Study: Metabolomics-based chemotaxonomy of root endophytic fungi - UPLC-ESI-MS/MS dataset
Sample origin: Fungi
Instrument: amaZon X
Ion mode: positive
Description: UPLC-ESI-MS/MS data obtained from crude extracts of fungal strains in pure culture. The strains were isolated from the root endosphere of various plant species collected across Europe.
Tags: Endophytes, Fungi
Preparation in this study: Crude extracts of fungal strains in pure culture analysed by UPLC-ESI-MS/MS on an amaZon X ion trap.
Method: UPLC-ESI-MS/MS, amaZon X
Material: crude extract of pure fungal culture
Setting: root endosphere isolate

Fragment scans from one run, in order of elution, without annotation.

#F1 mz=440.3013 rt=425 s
mz,intensity
190.962,7
227.127,2
263.035,2
269.058,41
270.107,6
313.051,100
314.077,17
315.091,2
318.060,13
326.040,3
357.127,8
358.147,2
396.138,9
420.146,3
420.903,2
421.168,4
422.210,2
423.166,2

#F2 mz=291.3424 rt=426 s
mz,intensity
123.063,52
151.029,13
167.025,14
169.025,17
177.036,9
189.075,8
193.013,59
194.072,9
195.001,44
205.023,18
213.054,12
220.973,16
227.084,15
229.036,10
231.056,18
255.046,11
273.043,100
274.070,10

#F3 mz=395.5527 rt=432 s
mz,intensity
241.137,15
243.068,24
263.170,11
289.122,14
291.168,23
293.156,16
305.204,12
307.190,14
317.175,15
331.166,24
333.171,18
335.114,19
337.183,27
349.172,33
351.222,20
359.192,30
377.180,100
378.206,23

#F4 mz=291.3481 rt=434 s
mz,intensity
123.104,44
151.011,5
163.028,5
166.974,10
169.021,8
189.021,6
193.023,46
195.002,44
204.967,12
213.072,18
221.011,6
227.040,8
229.071,7
231.059,13
245.088,12
249.084,7
255.078,13
273.063,100

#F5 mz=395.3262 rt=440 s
mz,intensity
225.092,16
241.112,15
243.130,56
289.170,15
319.094,13
331.151,23
333.177,21
335.169,23
337.176,13
348.161,19
349.140,29
351.146,28
352.201,15
359.139,33
375.118,31
376.139,31
377.131,100
378.159,19

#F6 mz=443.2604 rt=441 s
mz,intensity
189.095,1
190.981,3
233.057,1
285.022,2
291.040,7
292.086,3
313.002,4
329.043,100
330.046,17
331.061,12
332.086,3
379.079,1
399.099,1
423.166,2
424.177,1
425.204,3
426.283,1
426.997,1

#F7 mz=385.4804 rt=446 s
mz,intensity
189.139,3
199.088,3
213.182,3
215.078,8
227.115,4
231.074,6
235.124,4
247.101,3
255.164,4
321.214,5
321.395,4
339.214,14
340.265,4
349.199,20
350.216,6
367.197,100
368.186,16
369.259,3

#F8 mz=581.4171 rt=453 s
mz,intensity
221.044,4
249.041,5
273.086,14
291.060,22
371.144,25
372.140,7
395.098,12
413.102,24
441.086,9
483.036,11
493.165,9
511.069,9
545.069,9
546.179,5
562.076,6
563.087,100
564.117,35
565.106,8

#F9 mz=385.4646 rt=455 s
mz,intensity
134.973,4
173.133,4
201.197,5
215.159,5
217.152,5
225.136,5
231.116,6
241.104,4
255.141,6
287.908,6
325.237,4
337.180,7
339.180,6
348.259,4
349.124,17
366.161,12
367.206,100
368.156,13

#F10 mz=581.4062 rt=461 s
mz,intensity
273.072,17
291.060,21
371.155,9
413.154,46
441.211,9
465.038,9
467.100,13
469.101,12
483.093,24
493.093,15
511.138,8
535.116,9
537.157,16
545.125,16
562.143,19
563.148,100
564.078,35
565.190,18

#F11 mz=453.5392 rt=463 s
mz,intensity
222.053,5
267.110,6
307.193,5
371.047,6
391.183,10
392.082,10
393.076,11
408.133,5
409.080,6
410.106,5
417.174,38
418.141,8
421.201,8
425.246,5
434.163,14
435.176,100
436.174,42
437.159,42

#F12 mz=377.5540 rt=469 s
mz,intensity
197.145,9
225.099,36
255.103,11
261.176,10
303.178,11
305.137,12
313.169,15
317.135,29
318.131,11
319.164,14
331.171,100
332.125,18
333.218,14
335.141,26
341.197,17
349.137,17
359.128,72
360.164,17

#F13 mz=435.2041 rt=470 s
mz,intensity
267.062,4
273.021,2
275.097,3
285.093,3
351.058,2
361.150,6
362.195,2
373.151,25
374.179,4
389.205,5
391.204,22
392.200,5
399.110,2
415.175,5
416.226,2
417.157,100
418.152,22
419.164,5

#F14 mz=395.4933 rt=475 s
mz,intensity
241.156,22
243.096,39
263.166,16
289.135,17
291.107,26
303.122,14
307.190,25
317.207,16
319.143,23
331.197,26
333.174,16
335.125,27
337.102,24
349.159,49
359.146,33
377.166,100
378.127,21
379.174,15

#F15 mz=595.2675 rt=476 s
mz,intensity
287.074,6
305.092,10
353.160,7
363.098,6
381.142,16
399.113,31
400.093,7
409.082,12
427.122,35
428.086,8
437.063,11
455.062,8
497.048,11
541.107,8
549.075,9
559.062,21
577.108,100
578.129,29

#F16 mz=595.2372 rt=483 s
mz,intensity
193.083,7
221.019,17
291.081,11
305.064,10
399.149,13
409.158,8
427.144,18
437.060,13
455.181,8
456.043,6
479.207,6
497.088,7
559.084,22
560.046,6
576.080,12
577.146,100
578.150,35
579.092,9

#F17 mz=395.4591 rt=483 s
mz,intensity
215.144,4
225.090,16
241.097,5
243.108,100
244.086,15
245.132,5
263.114,4
291.116,8
307.206,6
317.128,5
331.088,5
335.172,10
349.184,20
350.185,6
359.140,5
377.159,30
378.122,7
379.202,4

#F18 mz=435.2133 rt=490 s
mz,intensity
198.014,5
199.005,4
200.082,5
277.047,3
283.101,4
284.069,3
285.096,6
353.100,32
354.077,7
361.173,10
373.173,6
389.176,34
390.202,11
391.182,26
392.182,5
415.192,7
417.142,100
418.168,25

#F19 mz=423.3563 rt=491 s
mz,intensity
239.114,22
295.082,32
324.389,16
335.264,16
351.114,36
355.089,65
375.265,14
376.208,19
377.174,34
378.182,15
379.111,14
395.119,15
402.224,21
403.169,65
404.217,19
405.198,100
406.152,22
419.132,21

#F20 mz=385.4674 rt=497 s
mz,intensity
149.131,12
163.121,14
185.092,13
201.117,22
203.159,18
215.121,24
227.132,15
231.066,16
255.153,16
267.152,12
309.218,12
321.241,21
337.271,22
339.207,29
349.178,47
350.192,14
367.214,100
368.199,32

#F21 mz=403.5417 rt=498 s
mz,intensity
149.119,3
161.072,4
187.147,3
201.086,4
203.192,3
215.144,4
235.066,4
257.165,4
273.177,3
337.313,5
339.261,7
349.224,15
350.239,3
367.221,66
368.252,15
385.232,100
386.257,19
387.263,3

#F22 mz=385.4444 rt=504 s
mz,intensity
201.081,11
213.118,16
215.154,18
231.142,27
232.159,10
255.179,11
261.086,10
319.239,13
321.195,18
337.261,22
338.203,11
339.231,15
349.215,37
350.240,12
365.221,93
366.214,46
367.227,100
368.207,20

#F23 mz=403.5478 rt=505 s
mz,intensity
161.105,3
173.134,4
187.162,3
189.136,4
201.158,3
203.118,4
215.114,4
235.128,5
259.129,3
291.036,8
321.239,4
339.218,5
349.209,15
350.254,4
367.244,49
368.242,10
385.231,100
386.196,19

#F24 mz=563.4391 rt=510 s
mz,intensity
203.062,14
249.063,18
273.060,19
353.123,33
371.127,100
372.152,24
423.093,27
424.174,9
465.077,7
475.075,44
476.118,21
477.112,9
493.111,82
494.098,26
495.129,7
545.109,85
546.117,36
547.169,11

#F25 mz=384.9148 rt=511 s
mz,intensity
213.185,7
217.060,5
225.140,5
231.158,21
243.133,29
247.088,6
251.118,5
263.110,5
289.006,4
319.173,7
321.214,5
337.190,20
338.125,5
347.174,10
349.216,7
365.183,100
366.214,29
367.209,23

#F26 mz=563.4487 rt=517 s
mz,intensity
203.107,7
249.087,12
273.064,14
275.063,10
303.090,5
353.087,14
354.104,5
371.170,100
372.138,21
423.140,18
475.091,34
476.059,10
493.105,42
494.092,12
527.129,5
545.134,81
546.139,26
547.180,6

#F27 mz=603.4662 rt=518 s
mz,intensity
313.066,2
349.122,3
393.145,8
435.141,36
436.173,6
437.129,2
481.079,3
497.132,2
504.991,2
541.152,25
542.140,8
559.153,21
560.152,7
561.044,2
569.110,2
585.069,100
586.097,33
587.105,11

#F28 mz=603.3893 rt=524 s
mz,intensity
313.033,38
314.078,8
393.080,7
415.185,4
435.133,29
436.136,11
437.058,5
472.959,3
541.155,18
542.162,7
543.039,3
559.138,24
560.146,5
567.185,6
584.175,3
585.150,100
586.132,30
587.120,11

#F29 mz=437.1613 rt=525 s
mz,intensity
267.090,13
268.049,15
283.087,29
284.143,10
303.041,70
304.046,15
334.123,8
355.065,56
377.100,8
389.247,6
391.190,100
392.163,32
393.170,10
407.201,9
417.134,13
418.235,9
419.244,19
421.079,7

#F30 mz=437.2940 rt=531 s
mz,intensity
253.034,11
269.103,10
277.224,10
283.094,16
285.143,10
303.072,39
311.151,10
355.132,14
375.182,100
376.211,25
391.191,48
392.166,18
393.142,15
416.956,10
417.201,15
419.200,78
420.181,13
421.198,22

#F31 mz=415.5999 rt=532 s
mz,intensity
119.112,22
133.107,5
237.111,11
264.996,9
266.078,9
295.045,15
355.182,4
359.145,6
361.159,14
373.147,100
377.145,5
379.196,16
380.201,5
395.145,26
396.170,13
397.191,22
398.191,6
399.121,18

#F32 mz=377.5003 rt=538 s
mz,intensity
239.137,5
241.084,5
255.057,5
279.162,8
283.093,4
299.175,11
313.174,6
315.209,6
317.137,15
319.127,21
331.171,100
332.167,22
333.163,5
341.082,23
342.166,11
349.233,5
359.145,99
360.142,37

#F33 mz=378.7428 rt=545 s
mz,intensity
201.133,6
227.142,4
239.118,5
275.102,30
276.093,7
280.091,4
287.114,6
293.134,27
294.106,4
305.172,9
319.135,12
331.142,6
333.181,17
334.178,7
343.142,11
344.149,4
361.159,100
362.162,21

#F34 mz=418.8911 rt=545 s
mz,intensity
175.075,7
184.028,53
185.053,7
197.087,46
210.977,17
267.062,61
268.092,100
269.125,69
270.049,6
290.335,5
359.178,5
361.169,10
373.136,20
375.191,56
376.189,9
384.210,5
399.133,10
400.135,6

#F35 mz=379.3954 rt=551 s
mz,intensity
275.085,25
287.199,6
293.103,53
294.139,17
305.186,10
319.177,17
331.217,10
333.198,23
334.223,6
335.149,7
337.209,70
338.174,10
343.149,15
359.193,8
360.129,9
361.173,100
362.170,28
363.234,8

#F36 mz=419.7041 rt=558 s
mz,intensity
184.043,20
197.065,8
209.092,4
245.022,3
262.932,3
263.219,7
267.098,28
268.092,33
269.089,27
281.170,6
289.147,2
363.165,3
373.131,3
375.203,100
376.174,29
377.198,3
383.223,2
403.248,10

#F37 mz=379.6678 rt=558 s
mz,intensity
227.157,4
275.132,27
276.110,6
287.135,13
293.109,37
294.137,9
305.129,10
306.183,4
319.172,8
321.151,4
332.188,3
333.186,16
334.191,4
337.169,17
343.111,10
351.212,5
361.175,100
362.209,21

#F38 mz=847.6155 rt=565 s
mz,intensity
299.973,17
303.019,17
317.017,25
321.058,31
364.063,17
387.156,16
406.084,68
407.176,63
408.122,15
434.137,20
450.152,23
451.072,100
452.081,47
455.080,35
714.273,55
715.308,23
789.356,15
829.382,17

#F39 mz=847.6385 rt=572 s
mz,intensity
256.274,35
406.170,94
407.100,94
419.135,33
449.152,77
450.199,57
451.124,71
452.060,71
714.308,93
715.254,44
788.087,30
804.273,53
810.317,51
811.367,35
827.441,96
828.188,79
828.483,43
829.272,100

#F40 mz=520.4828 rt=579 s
mz,intensity
184.019,100
185.050,4
186.142,1
314.084,1
351.178,1
502.295,83
503.244,22
504.320,3
507.245,1

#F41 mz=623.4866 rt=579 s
mz,intensity
351.139,6
369.123,47
370.078,5
423.165,100
424.232,20
441.184,13
477.204,48
478.187,7
495.212,49
496.149,7
551.183,71
552.181,16
569.192,86
570.197,18
603.191,4
604.218,4
605.195,3
619.232,3

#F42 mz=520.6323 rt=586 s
mz,intensity
184.079,29
185.059,2
315.200,2
365.097,5
439.145,1
443.224,1
498.123,1
501.334,2
502.302,100
503.263,35
504.275,4
505.136,1

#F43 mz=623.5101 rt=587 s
mz,intensity
330.007,39
332.050,36
335.085,35
369.113,56
419.207,61
423.175,90
424.172,32
477.164,49
478.145,47
495.178,100
538.680,32
551.174,79
553.231,32
569.152,60
570.180,36
578.337,35
606.265,55
607.133,76

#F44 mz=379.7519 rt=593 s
mz,intensity
239.122,4
257.086,4
261.136,3
265.079,4
275.112,27
276.150,4
287.163,13
293.125,38
294.127,8
305.130,4
319.208,20
333.136,12
335.220,3
343.221,11
351.190,4
361.175,100
362.179,29
363.173,5

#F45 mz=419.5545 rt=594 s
mz,intensity
184.079,35
197.090,13
211.025,14
261.065,33
262.096,13
263.029,9
267.097,12
268.082,30
269.160,22
279.108,100
280.106,13
303.167,11
307.030,7
375.221,53
376.189,24
391.156,7
401.154,22
403.144,13

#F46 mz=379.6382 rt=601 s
mz,intensity
239.162,6
261.167,5
263.139,4
275.110,26
276.102,5
287.147,7
293.089,33
294.086,5
301.174,6
305.144,9
315.113,5
319.147,17
333.142,28
337.174,5
343.179,16
360.191,6
361.165,100
362.197,13

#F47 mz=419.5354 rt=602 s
mz,intensity
184.021,52
197.096,35
249.104,28
261.109,49
262.110,46
263.129,36
267.117,53
268.110,100
269.110,77
279.068,34
303.341,26
309.201,31
356.353,38
363.199,63
375.205,69
383.176,29
400.124,47
401.089,71

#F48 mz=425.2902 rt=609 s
mz,intensity
184.189,22
187.137,18
197.106,16
209.093,39
227.118,18
243.082,48
244.098,62
245.075,35
249.151,12
267.156,100
268.134,32
269.156,11
281.122,14
285.136,60
405.233,39
406.259,12
407.273,69
408.239,39

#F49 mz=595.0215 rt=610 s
mz,intensity
357.038,1
368.302,1
381.145,2
385.135,2
391.134,3
399.118,2
409.119,26
410.185,9
427.143,100
428.152,22
531.095,2
549.121,3
559.113,7
560.089,2
575.015,2
575.204,2
577.130,25
578.113,8

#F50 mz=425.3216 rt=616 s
mz,intensity
173.130,15
184.176,33
229.135,19
243.107,16
245.117,15
267.118,15
281.177,11
283.157,22
322.297,100
323.291,28
325.119,14
365.198,18
379.211,11
389.241,19
395.200,12
405.175,30
406.276,20
407.226,68

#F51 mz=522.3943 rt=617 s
mz,intensity
184.042,100
185.054,5
503.359,1
504.305,79
505.276,22
506.306,2

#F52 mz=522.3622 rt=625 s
mz,intensity
177.097,3
184.066,49
208.976,2
290.039,3
315.042,11
349.231,2
439.103,3
441.166,4
475.087,2
478.301,2
479.984,2
487.292,3
502.349,3
503.161,5
504.324,100
505.273,19
505.447,3
506.306,3

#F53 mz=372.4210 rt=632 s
mz,intensity
110.022,3
116.132,59
117.044,3
179.062,3
207.053,3
265.178,5
282.235,22
283.198,3
300.268,100
301.311,16
327.115,3
335.305,5
336.328,15
337.324,4
353.205,13
354.313,26
355.031,11
355.247,6

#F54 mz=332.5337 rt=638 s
mz,intensity
100.115,2
184.972,2
192.177,3
215.197,2
216.131,2
240.257,100
241.293,12
243.062,3
253.089,3
270.901,2
271.145,6
272.135,3
275.059,2
295.094,2
300.167,3
303.098,4
313.159,13
314.078,4

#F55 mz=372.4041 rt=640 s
mz,intensity
116.130,15
157.053,6
199.011,7
268.180,14
282.302,13
283.231,79
284.250,8
295.194,5
300.278,37
310.251,16
313.210,10
317.225,9
324.388,9
325.239,8
335.198,9
353.179,43
354.280,100
355.170,12

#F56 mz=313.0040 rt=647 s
mz,intensity
102.053,2
118.988,2
134.897,3
153.024,3
172.193,100
174.085,1
211.990,2
227.053,3
233.023,4
263.241,2
269.053,1
276.178,2
281.169,5
294.156,4
295.037,3
296.324,52
297.184,2
307.709,2

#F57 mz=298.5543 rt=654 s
mz,intensity
186.116,26
215.929,12
243.147,75
244.084,24
256.241,43
273.927,11
278.209,27
279.086,100
281.240,18
296.178,23

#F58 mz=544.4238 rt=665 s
mz,intensity
171.089,3
173.063,9
175.143,8
189.105,3
197.007,3
199.104,3
223.095,4
251.131,4
291.073,3
375.322,3
377.301,100
378.302,24
393.249,18
394.205,8
411.268,14
463.220,4
525.263,3
526.325,4

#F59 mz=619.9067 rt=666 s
mz,intensity
239.040,1
307.099,2
363.349,1
455.342,2
499.328,100
500.335,27
501.365,4
515.374,3
539.281,12
540.318,2
603.227,1

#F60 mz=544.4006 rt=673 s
mz,intensity
215.052,13
251.049,12
283.242,24
329.219,12
377.312,100
378.293,20
393.417,12
394.241,11
419.134,11
463.268,22
465.207,15
487.338,14
524.391,17
525.215,17
525.420,13
525.842,12
526.285,37
527.206,21

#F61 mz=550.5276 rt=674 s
mz,intensity
154.106,2
171.072,3
236.074,100
237.042,13
238.040,10
239.070,1
248.100,2
272.099,4
273.057,1
294.064,8
448.307,5
450.256,1
504.296,2
505.347,3
522.383,2
532.322,5
533.170,2
534.740,1

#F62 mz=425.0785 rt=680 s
mz,intensity
207.155,2
243.051,1
281.133,10
282.107,2
309.116,5
319.186,1
327.107,1
350.148,2
365.168,100
366.165,20
367.191,1
369.078,3
383.283,1
389.385,2
407.274,17
407.869,1
408.334,3

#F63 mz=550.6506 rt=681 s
mz,intensity
236.050,100
237.106,6
294.089,10
312.320,6
343.101,6
349.135,8
392.994,10
395.103,7
448.322,8
449.344,8
464.257,6
471.128,10
491.135,6
515.277,11
528.200,8
532.240,11
533.285,13
534.192,10

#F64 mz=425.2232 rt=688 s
mz,intensity
187.081,7
227.133,8
241.070,9
263.107,11
281.057,15
299.156,9
309.147,9
365.144,100
366.162,23
369.162,7
378.259,8
379.258,15
387.286,7
389.281,13
405.265,53
406.218,28
407.213,66
408.243,23

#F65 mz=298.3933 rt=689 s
mz,intensity
157.117,44
159.047,18
168.147,23
173.081,66
175.137,30
179.928,15
187.865,26
197.177,16
199.022,23
226.241,57
227.207,45
238.196,39
239.240,15
241.121,25
263.266,25
279.174,100
280.225,25
281.236,29

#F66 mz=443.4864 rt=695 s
mz,intensity
135.101,23
149.183,12
153.097,50
154.089,6
163.161,5
181.206,6
205.110,24
207.117,13
221.094,23
231.199,4
277.102,18
283.134,7
301.165,5
407.241,39
408.232,15
424.197,9
425.248,100
426.252,24

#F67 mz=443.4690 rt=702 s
mz,intensity
153.099,5
229.034,5
261.068,14
283.228,8
301.152,36
302.115,8
311.267,9
325.240,8
355.182,14
379.217,6
397.270,18
398.321,6
407.235,18
408.186,6
423.243,13
424.259,9
425.275,100
426.259,24

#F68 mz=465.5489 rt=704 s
mz,intensity
133.075,11
176.899,5
177.106,15
195.150,5
239.127,33
271.163,5
283.127,100
284.158,18
419.092,5
421.288,40
443.115,5
444.018,5
446.206,6
447.200,20
448.280,9
449.274,19
461.357,5
463.550,4

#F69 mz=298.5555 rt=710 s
mz,intensity
124.929,16
133.084,13
159.113,25
172.865,18
183.125,42
184.980,16
187.178,14
199.084,18
211.084,27
215.115,44
219.804,33
223.053,14
242.022,19
248.084,100
251.054,18
278.022,14
278.960,55
279.307,18

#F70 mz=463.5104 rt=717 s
mz,intensity
177.178,1
241.042,100
242.039,11
274.959,2
275.238,3
283.067,2
313.116,2
323.057,5
329.115,2
385.241,3
390.116,5
405.240,3
406.210,2
409.459,3
432.397,1
442.240,2
443.506,4
445.362,11

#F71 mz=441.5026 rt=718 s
mz,intensity
135.061,11
153.086,21
189.129,6
205.124,23
206.115,3
207.111,5
217.159,4
219.073,30
220.075,4
277.129,7
283.103,6
299.144,7
353.189,4
405.229,53
406.211,16
422.331,4
423.248,100
424.240,25

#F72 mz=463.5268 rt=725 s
mz,intensity
192.085,15
240.988,100
283.161,26
306.201,19
341.324,22
356.158,22
363.235,31
377.369,22
414.772,14
427.345,32
434.255,15
437.221,18
440.435,20
444.230,55
444.885,34
445.201,34
446.278,61
447.208,33

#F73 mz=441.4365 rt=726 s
mz,intensity
153.135,8
163.042,6
205.137,6
219.030,7
257.108,6
259.110,6
265.089,7
303.326,6
315.105,11
321.292,11
394.302,11
395.326,8
405.258,22
407.302,6
421.215,49
422.308,100
423.269,73
424.265,19

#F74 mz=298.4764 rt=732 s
mz,intensity
113.084,25
139.084,33
165.053,23
167.053,36
180.211,46
200.178,23
201.053,29
201.961,28
215.133,35
227.053,40
239.112,44
255.928,27
265.053,23
266.178,33
278.225,44
279.157,100
281.138,44
282.131,59
